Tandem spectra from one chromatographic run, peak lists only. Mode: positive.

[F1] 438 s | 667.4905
1. 81.0288 , 92
2. 207.1118 , 80
3. 243.1724 , 280
4. 304.0609 , 87
5. 333.0788 , 85
6. 343.1456 , 77
7. 343.2306 , 128
8. 345.2425 , 999
9. 346.2429 , 398
10. 349.1413 , 954
11. 417.1219 , 73
12. 430.1326 , 127
13. 452.1228 , 95
14. 616.1274 , 78

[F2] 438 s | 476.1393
1. 189.0554 , 53
2. 229.0854 , 362
3. 230.0872 , 53
4. 245.1176 , 108
5. 251.0681 , 999
6. 252.0708 , 170
7. 258.0865 , 43
8. 269.0805 , 181
9. 275.0869 , 62
10. 292.0906 , 74
11. 327.1708 , 49
12. 371.1023 , 141
13. 380.1097 , 94
14. 431.0376 , 46

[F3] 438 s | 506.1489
1. 239.0815 , 35
2. 249.0524 , 35
3. 251.0684 , 491
4. 252.0761 , 101
5. 259.0948 , 73
6. 265.0845 , 245
7. 269.0699 , 43
8. 281.0790 , 999
9. 282.0805 , 132
10. 290.1995 , 35
11. 299.0913 , 119
12. 386.1148 , 39
13. 401.1279 , 67
14. 437.1968 , 36

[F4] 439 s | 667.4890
1. 81.0282 , 167
2. 125.0562 , 116
3. 163.1494 , 112
4. 203.1822 , 115
5. 243.1762 , 274
6. 337.0706 , 81
7. 343.1957 , 91
8. 345.2406 , 999
9. 346.2538 , 89
10. 347.2498 , 98
11. 349.1375 , 316
12. 417.1337 , 85
13. 451.0876 , 98
14. 512.6101 , 72

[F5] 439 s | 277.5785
1. 81.0746 , 176
2. 84.9526 , 138
3. 153.9785 , 195
4. 173.0628 , 138
5. 175.0383 , 134
6. 177.0459 , 149
7. 179.0467 , 149
8. 220.0417 , 172
9. 220.0637 , 203
10. 229.0865 , 126
11. 257.0672 , 168
12. 266.0695 , 199
13. 274.0935 , 142
14. 275.0744 , 999

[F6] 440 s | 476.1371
1. 172.0233 , 40
2. 185.0553 , 47
3. 229.0852 , 172
4. 245.1158 , 81
5. 251.0664 , 999
6. 252.0730 , 175
7. 266.0673 , 64
8. 269.0774 , 353
9. 302.0850 , 38
10. 321.0548 , 39
11. 338.0663 , 48
12. 365.1369 , 60
13. 371.1068 , 168
14. 380.1014 , 39

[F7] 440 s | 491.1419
1. 117.9416 , 69
2. 164.0639 , 87
3. 251.0665 , 185
4. 259.0942 , 235
5. 260.0990 , 80
6. 261.1008 , 73
7. 265.0832 , 999
8. 266.0888 , 115
9. 267.1003 , 217
10. 269.0789 , 118
11. 281.0799 , 167
12. 324.1336 , 77
13. 378.1225 , 74
14. 386.1046 , 116

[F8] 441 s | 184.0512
1. 82.0447 , 302
2. 126.9718 , 356
3. 127.9799 , 256
4. 143.0293 , 287
5. 143.9999 , 410
6. 147.0465 , 310
7. 152.0310 , 263
8. 159.9669 , 410
9. 161.0365 , 999
10. 162.0119 , 349
11. 169.0561 , 240
12. 170.0395 , 736
13. 173.0455 , 263
14. 179.0461 , 426

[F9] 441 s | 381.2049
1. 123.0396 , 150
2. 187.1117 , 115
3. 229.0822 , 139
4. 251.0770 , 118
5. 257.0819 , 327
6. 266.0772 , 176
7. 275.0767 , 110
8. 285.0412 , 195
9. 299.1356 , 113
10. 313.1421 , 999
11. 314.0323 , 200
12. 323.1738 , 113
13. 341.8675 , 113
14. 371.1016 , 480

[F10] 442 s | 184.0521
1. 113.9601 , 234
2. 118.0564 , 245
3. 143.0223 , 461
4. 152.0276 , 999
5. 159.9711 , 549
6. 160.0445 , 257
7. 161.0330 , 508
8. 169.0518 , 397
9. 170.0397 , 549
10. 173.0414 , 538
11. 176.0428 , 257
12. 178.0587 , 251
13. 179.0459 , 391
14. 182.0483 , 642

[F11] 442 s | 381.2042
1. 117.0672 , 160
2. 173.0584 , 195
3. 229.0871 , 170
4. 230.0875 , 119
5. 257.0826 , 436
6. 266.0692 , 203
7. 271.0907 , 104
8. 275.0744 , 172
9. 285.0381 , 123
10. 313.1452 , 698
11. 314.1486 , 289
12. 371.1052 , 999
13. 372.1105 , 135
14. 379.0651 , 197

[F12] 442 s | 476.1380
1. 185.0592 , 47
2. 212.0708 , 37
3. 229.0850 , 107
4. 230.0964 , 41
5. 245.1151 , 57
6. 251.0666 , 999
7. 252.0703 , 76
8. 254.0629 , 54
9. 266.0649 , 67
10. 269.0762 , 127
11. 270.0784 , 92
12. 362.0977 , 48
13. 371.1026 , 152
14. 380.1123 , 42

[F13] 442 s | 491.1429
1. 84.0931 , 128
2. 211.0696 , 172
3. 230.0553 , 133
4. 251.0698 , 519
5. 259.0968 , 488
6. 260.0992 , 368
7. 261.1839 , 193
8. 265.0856 , 999
9. 266.0895 , 310
10. 267.0981 , 290
11. 269.0782 , 141
12. 377.1237 , 164
13. 386.1187 , 198
14. 395.1062 , 193

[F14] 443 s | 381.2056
1. 185.0606 , 113
2. 229.0846 , 139
3. 243.0999 , 132
4. 253.0679 , 126
5. 257.0807 , 126
6. 266.0732 , 295
7. 271.1001 , 288
8. 285.0426 , 149
9. 313.1454 , 999
10. 314.1485 , 275
11. 363.1159 , 130
12. 371.1003 , 835
13. 379.0684 , 248
14. 381.2027 , 282

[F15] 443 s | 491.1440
1. 138.1004 , 62
2. 229.0872 , 145
3. 233.0682 , 127
4. 251.0629 , 144
5. 257.0633 , 122
6. 259.0903 , 115
7. 265.0852 , 999
8. 266.0825 , 94
9. 267.1006 , 334
10. 272.0609 , 71
11. 377.1063 , 64
12. 379.1363 , 67
13. 386.1061 , 182
14. 395.1161 , 139

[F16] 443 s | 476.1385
1. 229.0833 , 111
2. 245.1112 , 35
3. 250.9655 , 20
4. 251.0684 , 999
5. 252.0715 , 59
6. 266.0699 , 23
7. 269.0760 , 158
8. 270.0788 , 25
9. 275.0739 , 22
10. 286.9648 , 19
11. 318.0471 , 30
12. 363.0672 , 22
13. 371.1129 , 101
14. 385.0778 , 23

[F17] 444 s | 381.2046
1. 193.0838 , 79
2. 213.0506 , 103
3. 215.0378 , 84
4. 222.0631 , 84
5. 229.0468 , 87
6. 245.0770 , 87
7. 257.0677 , 160
8. 259.0965 , 94
9. 271.1000 , 149
10. 313.0965 , 86
11. 313.1432 , 999
12. 314.1449 , 124
13. 371.1039 , 146
14. 379.2681 , 76

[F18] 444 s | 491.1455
1. 251.0683 , 182
2. 259.0964 , 136
3. 260.0999 , 138
4. 265.0847 , 999
5. 266.0867 , 270
6. 267.0937 , 81
7. 269.0803 , 75
8. 272.0635 , 61
9. 285.1079 , 88
10. 338.0504 , 55
11. 374.0828 , 58
12. 377.1129 , 87
13. 386.1092 , 161
14. 387.1148 , 88

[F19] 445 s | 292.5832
1. 111.0794 , 36
2. 131.0554 , 41
3. 165.0935 , 33
4. 184.9737 , 35
5. 202.1077 , 32
6. 214.0624 , 35
7. 229.0941 , 74
8. 251.0676 , 999
9. 252.0695 , 112
10. 259.0561 , 42
11. 266.0520 , 44
12. 267.3195 , 43
13. 269.0747 , 108
14. 290.0737 , 49

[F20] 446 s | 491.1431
1. 213.0499 , 63
2. 229.0845 , 161
3. 251.0687 , 203
4. 259.0969 , 114
5. 260.0998 , 107
6. 261.1815 , 63
7. 265.0854 , 999
8. 267.0978 , 139
9. 269.0763 , 77
10. 272.0808 , 98
11. 280.0843 , 104
12. 290.0793 , 119
13. 378.1166 , 68
14. 386.1048 , 145

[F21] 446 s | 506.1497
1. 213.0534 , 62
2. 245.1169 , 50
3. 251.0687 , 585
4. 252.0723 , 68
5. 259.0914 , 231
6. 260.0986 , 52
7. 265.0878 , 217
8. 266.0923 , 74
9. 281.0797 , 999
10. 282.0817 , 194
11. 290.0759 , 62
12. 299.0891 , 218
13. 395.1183 , 82
14. 401.1023 , 49

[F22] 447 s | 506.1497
1. 169.0504 , 62
2. 173.0242 , 65
3. 195.1014 , 107
4. 229.0848 , 84
5. 251.0690 , 839
6. 259.0921 , 129
7. 260.1085 , 91
8. 265.0833 , 317
9. 281.0789 , 999
10. 282.0865 , 93
11. 299.0885 , 126
12. 368.0580 , 94
13. 401.1124 , 105
14. 485.7847 , 67

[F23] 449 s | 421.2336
1. 146.9812 , 142
2. 161.1316 , 88
3. 195.0277 , 88
4. 199.0401 , 100
5. 233.0829 , 103
6. 279.0898 , 115
7. 281.0638 , 90
8. 299.0796 , 107
9. 331.0594 , 88
10. 337.0735 , 98
11. 378.1424 , 120
12. 403.1471 , 147
13. 419.1790 , 110
14. 421.2357 , 999

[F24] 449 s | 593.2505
1. 211.0749 , 141
2. 229.0878 , 130
3. 265.0796 , 230
4. 275.0760 , 162
5. 283.9319 , 103
6. 333.0661 , 130
7. 349.1380 , 999
8. 350.1421 , 324
9. 365.1311 , 160
10. 366.0026 , 107
11. 371.1069 , 474
12. 380.1167 , 123
13. 429.1331 , 103
14. 477.1475 , 139

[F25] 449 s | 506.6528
1. 229.0891 , 68
2. 251.0687 , 688
3. 252.0714 , 40
4. 259.0952 , 123
5. 260.0986 , 50
6. 265.0823 , 208
7. 267.0912 , 41
8. 269.0766 , 133
9. 281.0794 , 999
10. 281.1720 , 98
11. 299.0987 , 197
12. 322.1152 , 43
13. 380.1151 , 39
14. 392.6501 , 46

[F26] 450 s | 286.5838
1. 123.0829 , 229
2. 131.0463 , 170
3. 147.0397 , 175
4. 155.0618 , 143
5. 159.0410 , 143
6. 170.0719 , 161
7. 184.0843 , 246
8. 213.1427 , 157
9. 218.0813 , 148
10. 226.0488 , 157
11. 229.0874 , 882
12. 257.0627 , 300
13. 261.0462 , 246
14. 275.0729 , 999

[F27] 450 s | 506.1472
1. 251.0687 , 552
2. 259.0971 , 223
3. 260.1022 , 49
4. 261.0950 , 46
5. 265.0814 , 190
6. 266.0943 , 81
7. 269.0188 , 50
8. 269.0856 , 153
9. 280.1292 , 70
10. 281.0777 , 999
11. 282.0845 , 170
12. 299.0905 , 279
13. 392.1101 , 45
14. 410.1144 , 54

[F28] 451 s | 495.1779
1. 158.0737 , 34
2. 237.1093 , 35
3. 243.0610 , 38
4. 251.0686 , 363
5. 252.0748 , 37
6. 265.0839 , 999
7. 266.0869 , 95
8. 267.0985 , 328
9. 268.1031 , 122
10. 269.0781 , 88
11. 275.0856 , 44
12. 303.0522 , 46
13. 371.1123 , 45
14. 382.1711 , 33

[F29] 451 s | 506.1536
1. 169.0353 , 39
2. 187.0366 , 28
3. 251.0313 , 41
4. 251.0686 , 421
5. 252.0730 , 52
6. 259.0958 , 108
7. 261.1801 , 30
8. 265.0836 , 112
9. 269.0798 , 53
10. 280.1306 , 36
11. 281.0788 , 999
12. 282.0821 , 133
13. 298.9522 , 32
14. 299.0867 , 63

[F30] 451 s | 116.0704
1. 115.9578 , 94
2. 116.0706 , 999

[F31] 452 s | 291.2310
1. 229.0870 , 166
2. 230.0943 , 60
3. 250.9523 , 38
4. 251.0270 , 68
5. 251.0678 , 999
6. 252.0676 , 73
7. 258.0815 , 53
8. 266.0707 , 36
9. 266.7311 , 38
10. 268.0709 , 49
11. 269.0797 , 185
12. 275.0866 , 80
13. 279.0829 , 40
14. 291.2323 , 295

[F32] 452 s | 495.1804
1. 227.0853 , 44
2. 228.0612 , 43
3. 251.0689 , 306
4. 259.0942 , 58
5. 265.0833 , 999
6. 266.0902 , 115
7. 267.0308 , 57
8. 267.1028 , 358
9. 268.1073 , 133
10. 269.0760 , 188
11. 285.1099 , 69
12. 324.9901 , 52
13. 387.1077 , 51
14. 413.7785 , 52

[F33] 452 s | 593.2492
1. 90.9752 , 75
2. 137.0600 , 101
3. 265.0857 , 119
4. 267.1181 , 198
5. 286.0268 , 99
6. 321.0651 , 86
7. 349.1058 , 78
8. 349.1429 , 999
9. 350.1441 , 212
10. 351.1516 , 108
11. 366.1519 , 97
12. 371.0984 , 158
13. 479.6512 , 88
14. 497.1234 , 78

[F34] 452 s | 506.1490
1. 181.0840 , 53
2. 193.0826 , 50
3. 226.1259 , 59
4. 229.0896 , 84
5. 251.0668 , 779
6. 252.0654 , 66
7. 259.0972 , 131
8. 265.0849 , 139
9. 269.0786 , 124
10. 281.0788 , 999
11. 282.0942 , 87
12. 299.0864 , 170
13. 396.0887 , 55
14. 410.1211 , 87

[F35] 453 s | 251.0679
1. 76.9255 , 128
2. 99.9857 , 86
3. 110.9745 , 107
4. 118.9475 , 140
5. 131.0883 , 68
6. 147.1220 , 98
7. 167.9994 , 83
8. 183.0647 , 104
9. 186.9453 , 80
10. 193.0770 , 89
11. 195.0609 , 92
12. 195.0972 , 119
13. 203.0842 , 80
14. 251.0682 , 999

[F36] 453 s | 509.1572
1. 251.0676 , 430
2. 252.0696 , 158
3. 265.0851 , 142
4. 266.0883 , 27
5. 267.1063 , 80
6. 269.0789 , 150
7. 270.0860 , 28
8. 280.1267 , 32
9. 281.0783 , 999
10. 282.0803 , 159
11. 299.0881 , 276
12. 300.0946 , 84
13. 322.1069 , 58
14. 371.1433 , 26

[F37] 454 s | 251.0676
1. 107.0484 , 74
2. 175.1146 , 52
3. 184.9970 , 79
4. 193.1190 , 81
5. 195.0634 , 148
6. 200.0656 , 52
7. 201.0921 , 28
8. 207.1306 , 109
9. 209.1180 , 39
10. 222.0157 , 26
11. 251.0699 , 999

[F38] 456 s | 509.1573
1. 188.9185 , 27
2. 222.0351 , 21
3. 251.0664 , 559
4. 252.0739 , 23
5. 265.0835 , 186
6. 269.0772 , 55
7. 270.0796 , 23
8. 281.0245 , 27
9. 281.0785 , 999
10. 282.0815 , 154
11. 299.0919 , 69
12. 301.0976 , 31
13. 371.1080 , 26
14. 386.1138 , 25

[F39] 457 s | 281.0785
1. 129.1011 , 70
2. 137.0556 , 93
3. 148.9413 , 111
4. 149.0237 , 231
5. 150.0249 , 70
6. 195.0520 , 70
7. 227.0838 , 75
8. 237.0115 , 113
9. 258.0807 , 101
10. 265.2212 , 123
11. 268.0825 , 83
12. 269.0699 , 96
13. 279.1648 , 83
14. 281.0783 , 999

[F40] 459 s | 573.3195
1. 81.0304 , 171
2. 81.0688 , 49
3. 125.0587 , 67
4. 218.0575 , 43
5. 230.0791 , 43
6. 243.1706 , 343
7. 251.0692 , 144
8. 313.0403 , 50
9. 345.2419 , 999
10. 346.2426 , 224
11. 349.1391 , 417
12. 378.1280 , 54
13. 379.0515 , 54
14. 485.1662 , 51

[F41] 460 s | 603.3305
1. 81.0301 , 244
2. 88.1090 , 62
3. 125.0583 , 215
4. 183.1012 , 111
5. 243.1715 , 585
6. 281.0767 , 153
7. 345.2409 , 999
8. 346.2517 , 103
9. 349.1427 , 931
10. 350.1477 , 137
11. 367.1490 , 80
12. 372.1083 , 72
13. 386.1137 , 117
14. 491.1347 , 80

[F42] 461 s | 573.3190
1. 81.0314 , 205
2. 125.0565 , 180
3. 160.0192 , 63
4. 243.1713 , 249
5. 281.0996 , 62
6. 331.0424 , 69
7. 343.2158 , 70
8. 345.2416 , 999
9. 346.2399 , 187
10. 349.0604 , 110
11. 349.1403 , 816
12. 350.1375 , 63
13. 361.0210 , 78
14. 405.1057 , 67

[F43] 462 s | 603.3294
1. 81.0318 , 148
2. 125.0556 , 146
3. 183.1008 , 57
4. 243.1702 , 290
5. 275.0791 , 49
6. 281.0808 , 175
7. 303.0701 , 58
8. 345.1956 , 81
9. 345.2391 , 659
10. 346.2445 , 254
11. 349.1415 , 999
12. 350.1402 , 68
13. 491.6578 , 82
14. 581.1088 , 52

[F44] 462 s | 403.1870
1. 80.9468 , 379
2. 212.0296 , 175
3. 229.0876 , 171
4. 249.0799 , 175
5. 257.0652 , 183
6. 272.0668 , 179
7. 334.1178 , 183
8. 335.1214 , 375
9. 342.0980 , 171
10. 345.2361 , 312
11. 371.0197 , 221
12. 384.1480 , 171
13. 385.1901 , 175
14. 403.1874 , 999

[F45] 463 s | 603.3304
1. 81.0291 , 114
2. 81.0687 , 79
3. 107.0886 , 71
4. 125.0579 , 108
5. 229.0826 , 55
6. 235.0472 , 56
7. 243.1718 , 231
8. 244.1725 , 77
9. 281.0755 , 125
10. 345.2406 , 999
11. 346.2451 , 215
12. 349.1402 , 735
13. 350.1502 , 143
14. 379.0732 , 55

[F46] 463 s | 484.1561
1. 187.0411 , 158
2. 214.0593 , 131
3. 229.0461 , 135
4. 229.0853 , 361
5. 243.1058 , 230
6. 252.0776 , 198
7. 253.0809 , 203
8. 256.1038 , 138
9. 259.0969 , 999
10. 260.0956 , 183
11. 265.0851 , 180
12. 275.1136 , 120
13. 306.0278 , 115
14. 380.1082 , 120

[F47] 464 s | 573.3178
1. 81.0306 , 146
2. 125.0587 , 181
3. 243.1724 , 291
4. 244.1735 , 106
5. 251.0748 , 61
6. 285.0448 , 80
7. 328.1692 , 54
8. 343.2278 , 60
9. 345.2398 , 999
10. 346.2434 , 267
11. 349.1394 , 562
12. 350.1431 , 114
13. 361.0587 , 71
14. 379.0690 , 59

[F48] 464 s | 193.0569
1. 115.0281 , 184
2. 124.0344 , 190
3. 133.0647 , 195
4. 134.0170 , 215
5. 135.0431 , 604
6. 147.1154 , 200
7. 150.0106 , 241
8. 152.0290 , 620
9. 161.0352 , 999
10. 170.0423 , 543
11. 170.9557 , 190
12. 175.1476 , 179
13. 178.0564 , 333
14. 179.0437 , 430

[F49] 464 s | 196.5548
1. 134.0197 , 91
2. 138.0325 , 68
3. 143.0243 , 173
4. 152.0297 , 383
5. 155.0853 , 77
6. 161.0339 , 924
7. 164.0414 , 55
8. 169.1332 , 76
9. 170.0402 , 999
10. 175.0446 , 71
11. 179.0466 , 218
12. 182.0487 , 145
13. 184.0416 , 67
14. 193.0593 , 213

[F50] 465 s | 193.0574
1. 128.0573 , 194
2. 129.0705 , 298
3. 135.0424 , 460
4. 136.0367 , 214
5. 143.0249 , 225
6. 152.0287 , 324
7. 155.0892 , 209
8. 156.9869 , 241
9. 161.0330 , 895
10. 170.0404 , 999
11. 179.0453 , 638
12. 184.0537 , 256
13. 188.0435 , 314
14. 193.0568 , 513

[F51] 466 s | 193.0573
1. 106.0252 , 98
2. 126.0891 , 100
3. 134.0208 , 103
4. 135.0455 , 119
5. 143.0241 , 423
6. 152.1362 , 119
7. 157.0658 , 111
8. 160.0217 , 95
9. 161.0027 , 108
10. 170.0429 , 999
11. 177.1165 , 87
12. 179.0459 , 116
13. 179.0715 , 111
14. 191.0527 , 92

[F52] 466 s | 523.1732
1. 176.8945 , 94
2. 251.0672 , 94
3. 265.0843 , 999
4. 266.0908 , 240
5. 267.1018 , 645
6. 268.0983 , 105
7. 281.0764 , 855
8. 281.1111 , 142
9. 285.1089 , 99
10. 286.0147 , 94
11. 290.0858 , 97
12. 300.0969 , 112
13. 405.1150 , 97
14. 411.1347 , 153

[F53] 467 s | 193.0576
1. 128.9473 , 130
2. 131.0092 , 202
3. 134.0233 , 156
4. 135.0423 , 149
5. 141.0667 , 126
6. 152.0318 , 156
7. 152.9503 , 137
8. 155.0829 , 145
9. 161.0355 , 553
10. 170.0395 , 999
11. 181.0507 , 172
12. 182.0478 , 214
13. 190.1006 , 141
14. 193.0543 , 217

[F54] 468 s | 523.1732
1. 237.1146 , 51
2. 265.0842 , 999
3. 266.0886 , 308
4. 267.1004 , 245
5. 271.1221 , 54
6. 281.0439 , 54
7. 281.0767 , 512
8. 282.0813 , 155
9. 285.1039 , 52
10. 296.0785 , 72
11. 297.0473 , 59
12. 367.6526 , 57
13. 371.0941 , 113
14. 391.1275 , 54

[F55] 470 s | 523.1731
1. 122.1096 , 50
2. 159.0303 , 70
3. 265.0824 , 999
4. 266.0869 , 269
5. 267.0984 , 289
6. 281.0793 , 617
7. 281.1283 , 50
8. 282.0850 , 106
9. 296.0667 , 50
10. 299.0922 , 96
11. 317.1124 , 62
12. 386.1072 , 70
13. 411.1427 , 77
14. 420.0774 , 54

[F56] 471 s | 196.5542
1. 89.9626 , 164
2. 105.0158 , 121
3. 115.0310 , 121
4. 134.0202 , 155
5. 143.0249 , 384
6. 152.0308 , 566
7. 161.0354 , 923
8. 170.0406 , 999
9. 171.0263 , 123
10. 173.0470 , 265
11. 179.0454 , 384
12. 182.0513 , 153
13. 183.0820 , 254
14. 193.0596 , 619

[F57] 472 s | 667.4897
1. 125.0576 , 286
2. 217.0446 , 92
3. 239.0398 , 102
4. 243.1741 , 649
5. 244.1708 , 111
6. 297.1119 , 103
7. 333.0683 , 111
8. 343.2230 , 132
9. 345.1904 , 98
10. 345.2388 , 999
11. 346.2442 , 250
12. 349.1397 , 807
13. 350.1400 , 186
14. 498.0848 , 96

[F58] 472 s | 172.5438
1. 98.9875 , 343
2. 131.9312 , 500
3. 132.0033 , 999
4. 139.9815 , 362
5. 150.0148 , 558
6. 150.0460 , 108
7. 154.9650 , 401
8. 155.0850 , 284
9. 170.0478 , 264

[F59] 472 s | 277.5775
1. 107.0787 , 188
2. 123.0823 , 179
3. 130.0364 , 137
4. 185.0570 , 238
5. 207.0069 , 160
6. 219.1339 , 137
7. 228.0327 , 142
8. 229.0800 , 160
9. 253.1147 , 170
10. 257.0689 , 165
11. 257.2558 , 160
12. 263.0593 , 165
13. 266.0710 , 999
14. 274.0615 , 174

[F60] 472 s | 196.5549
1. 83.0853 , 70
2. 106.0268 , 73
3. 128.0301 , 114
4. 128.0622 , 70
5. 129.0666 , 73
6. 134.0192 , 204
7. 143.0259 , 307
8. 152.0330 , 436
9. 155.0908 , 95
10. 161.0359 , 780
11. 170.0397 , 999
12. 173.0462 , 118
13. 179.0454 , 321
14. 193.0601 , 253

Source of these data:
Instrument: maXis 4G
Study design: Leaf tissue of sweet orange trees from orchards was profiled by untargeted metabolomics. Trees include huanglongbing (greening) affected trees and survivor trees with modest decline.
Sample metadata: method: maXis 4G LC-MS; run type: blank
Title: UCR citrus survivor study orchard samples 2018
